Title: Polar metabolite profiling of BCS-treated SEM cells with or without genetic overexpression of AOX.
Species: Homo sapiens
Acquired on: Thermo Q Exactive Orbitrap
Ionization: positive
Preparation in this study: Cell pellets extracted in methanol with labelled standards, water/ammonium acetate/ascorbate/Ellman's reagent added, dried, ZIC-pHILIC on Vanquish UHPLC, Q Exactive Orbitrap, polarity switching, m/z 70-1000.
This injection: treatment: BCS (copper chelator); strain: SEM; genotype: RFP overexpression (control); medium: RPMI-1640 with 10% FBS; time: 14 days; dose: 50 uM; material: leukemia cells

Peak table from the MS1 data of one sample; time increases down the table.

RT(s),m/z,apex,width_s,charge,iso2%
455,383.149,5.1e4,6,-,-
455,87.044,5.1e4,42,-,-
455,95.060,4.8e4,11,-,-
455,227.127,4.2e4,35,-,-
455,223.032,4.0e4,6,-,-
455,301.051,4.0e4,23,-,-
456,201.050,2.1e5,14,-,-
456,786.156,2.1e5,11,1,-
456,382.132,1.2e5,23,-,-
456,146.081,1.2e5,14,-,-
456,188.091,8.7e4,23,-,-
456,319.075,6.9e4,17,-,-
456,326.252,4.5e4,29,-,-
456,788.607,4.0e4,20,-,-
456,184.112,3.9e4,30,-,-
458,128.070,4.7e5,14,-,-
458,229.154,1.5e5,15,-,-
458,257.026,1.1e5,15,-,-
458,171.076,9.8e4,17,-,-
458,174.059,6.3e4,29,-,-
459,170.128,2.7e5,33,-,-
459,124.087,1.9e5,95,-,-
461,162.997,5.5e4,42,-,-
461,204.123,4.2e4,21,-,-
461,170.027,4.0e4,21,-,-
463,164.067,7.9e4,42,-,-
463,139.018,4.8e4,39,-,-
463,155.081,4.5e4,26,-,-
464,358.195,4.4e4,20,-,-
466,430.089,1.8e5,51,1,-
466,327.102,1.7e5,44,-,-
466,359.011,8.5e4,33,-,-
466,280.102,7.4e4,14,-,-
466,309.040,4.1e4,11,-,-
466,211.132,3.8e4,12,-,-
466,112.039,3.7e4,20,-,-
467,304.050,8.3e4,36,-,-
467,261.120,4.9e4,24,-,-
467,329.046,4.9e4,15,-,-
467,200.016,4.3e4,32,-,-
467,156.138,4.2e4,33,-,-
467,360.116,4.1e4,15,-,-
467,187.096,3.7e4,14,-,-
469,230.113,1.4e5,15,-,-
469,630.044,9.0e4,12,-,-
469,162.104,8.4e4,11,-,-
469,201.087,4.9e4,26,-,-
469,161.092,4.5e4,9,-,-
469,85.028,3.8e4,21,-,-
470,156.029,5.6e5,12,-,-
470,277.102,4.0e5,14,1,-
470,134.081,1.0e5,26,-,-
470,171.101,4.9e4,45,-,-
470,251.987,3.9e4,20,-,-
470,157.086,3.8e4,18,-,-
470,199.096,3.7e4,33,-,-
472,160.133,3.3e5,17,-,-
472,89.034,1.4e5,21,-,-
472,123.040,1.2e5,42,-,-
472,97.991,4.5e4,38,-,-
472,400.240,3.7e4,17,-,-
473,155.045,3.9e5,15,-,-
473,195.037,1.9e5,12,-,-
473,144.102,1.5e5,15,-,-
473,179.063,3.9e4,21,-,-
473,178.107,3.9e4,18,-,-
475,277.088,3.3e5,14,-,-
475,292.113,1.5e5,14,-,-
475,276.089,7.8e4,17,-,-
475,374.163,3.9e4,8,-,-
476,351.041,2.7e5,11,-,-
476,336.022,2.6e5,26,-,-
476,192.086,1.5e5,9,-,-
476,229.081,1.4e5,12,-,-
476,367.091,1.0e5,48,-,-
476,202.082,5.9e4,9,-,-
476,296.071,4.2e4,11,-,-
476,293.062,4.1e4,8,-,-
476,168.065,3.8e4,9,-,-
476,344.226,3.7e4,17,-,-
478,173.092,3.7e5,14,-,-
478,329.060,3.5e5,9,-,-
478,201.123,4.2e4,11,-,-
479,156.102,1.1e5,17,-,-
479,186.149,4.6e4,29,-,-
479,109.101,3.7e4,24,-,-
481,249.107,4.3e5,14,1,-
481,275.074,6.0e4,36,-,-
481,173.164,5.1e4,15,-,-
481,208.169,4.1e4,11,-,-
481,158.092,3.9e4,9,-,-
482,209.003,1.1e5,11,-,-
482,118.122,8.0e4,83,-,-
482,356.278,3.7e4,35,-,-
484,219.097,1.4e5,15,-,-
484,244.128,1.3e5,14,-,-
484,276.118,7.4e4,27,-,-
484,112.075,5.7e4,39,-,-
485,149.026,3.4e5,11,-,-
485,185.055,3.3e5,11,-,-
485,151.029,2.1e5,29,-,-
485,167.045,1.2e5,11,-,-
485,137.034,1.0e5,9,-,-
485,147.022,5.7e4,29,-,-
487,385.126,3.7e5,14,1,-
487,205.190,2.5e5,117,-,-
487,178.122,2.0e5,24,-,-
487,359.037,1.0e5,11,-,-
487,89.071,4.4e4,32,-,-
488,247.128,3.0e5,12,-,-
488,362.084,9.7e4,11,-,-
488,331.043,9.4e4,7,-,-
488,326.087,7.7e4,6,-,-
488,432.099,6.3e4,9,-,-
488,143.045,4.2e4,9,-,-
490,247.092,3.8e5,27,-,-
490,214.071,1.7e5,16,-,-
490,296.096,1.2e5,24,-,-
490,403.096,8.0e4,21,-,-
490,469.274,7.5e4,33,-,-
491,413.060,1.4e5,7,-,-
491,303.048,1.4e5,7,-,-
491,247.078,1.3e5,13,-,-
491,311.107,1.1e5,35,-,-
491,298.092,9.2e4,7,-,-
491,224.112,8.2e4,12,-,-
491,159.076,5.7e4,60,-,-
493,186.076,3.5e5,10,-,-
493,203.102,2.8e5,16,-,-
493,366.113,2.8e5,9,-,-
493,291.020,2.4e5,10,-,-
493,810.126,2.0e5,12,-,-
493,217.081,1.7e5,16,-,-
493,180.086,1.7e5,15,-,-
493,645.012,1.0e5,7,-,-
493,390.112,9.3e4,13,-,-
493,350.119,8.3e4,7,-,-
493,279.117,7.3e4,10,-,-
493,150.076,7.0e4,9,-,-
493,264.087,6.6e4,6,-,-
493,117.113,5.9e4,22,-,-
493,329.117,4.8e4,9,-,-
494,173.020,5.0e5,9,-,-
494,285.012,4.1e5,10,-,-
494,98.984,3.1e5,12,-,-
494,253.103,2.9e5,54,-,-
494,292.114,2.8e5,9,-,-
494,194.117,2.2e5,198,-,-
494,332.059,2.1e5,12,-,-
494,721.048,1.7e5,12,-,-
494,140.070,1.6e5,9,-,-
494,249.184,9.4e4,198,-,-
494,158.081,9.0e4,21,-,-
494,607.057,8.3e4,9,-,-
494,154.086,7.9e4,19,-,-
494,558.015,7.8e4,10,-,-
494,446.084,6.2e4,9,-,-
494,229.957,5.9e4,7,-,-
496,144.029,5.2e5,9,-,-
496,241.059,4.7e5,12,-,-
496,287.042,4.0e5,12,-,-
496,128.034,3.5e5,9,-,-
496,237.107,3.4e5,13,-,-
496,270.147,3.0e5,16,-,-
496,340.985,3.0e5,7,-,-
496,305.000,3.0e5,10,-,-
496,360.966,2.7e5,9,-,-
496,707.068,2.7e5,12,-,-
496,224.076,2.7e5,7,-,-
496,258.044,2.7e5,4,-,-
496,183.086,2.6e5,7,-,-
496,235.092,2.5e5,10,-,-
496,307.064,2.4e5,10,-,-
496,245.065,2.3e5,10,-,-
496,195.061,2.2e5,15,-,-
496,215.055,2.2e5,19,-,-
496,227.102,2.1e5,12,-,-
496,194.084,2.1e5,19,-,-
496,349.086,2.1e5,16,-,-
496,157.013,2.0e5,7,-,-
496,238.082,1.9e5,10,-,-
496,514.053,1.8e5,10,-,-
496,250.050,1.8e5,32,-,-
496,186.039,1.7e5,12,-,-
496,168.011,1.6e5,13,-,-
496,383.091,1.6e5,13,-,-
496,130.061,1.5e5,10,-,-
496,297.067,1.5e5,10,-,-
496,160.024,1.4e5,15,-,-
496,127.050,1.4e5,10,-,-
496,194.102,1.4e5,36,-,-
496,243.054,1.4e5,13,-,-
496,245.112,1.3e5,13,-,-
496,336.071,1.3e5,7,-,-
496,164.055,1.3e5,18,-,-
496,112.039,1.1e5,15,-,-
496,220.081,1.1e5,15,-,-
496,178.071,1.0e5,15,-,-
496,261.060,1.0e5,12,-,-
496,129.066,1.0e5,18,-,-
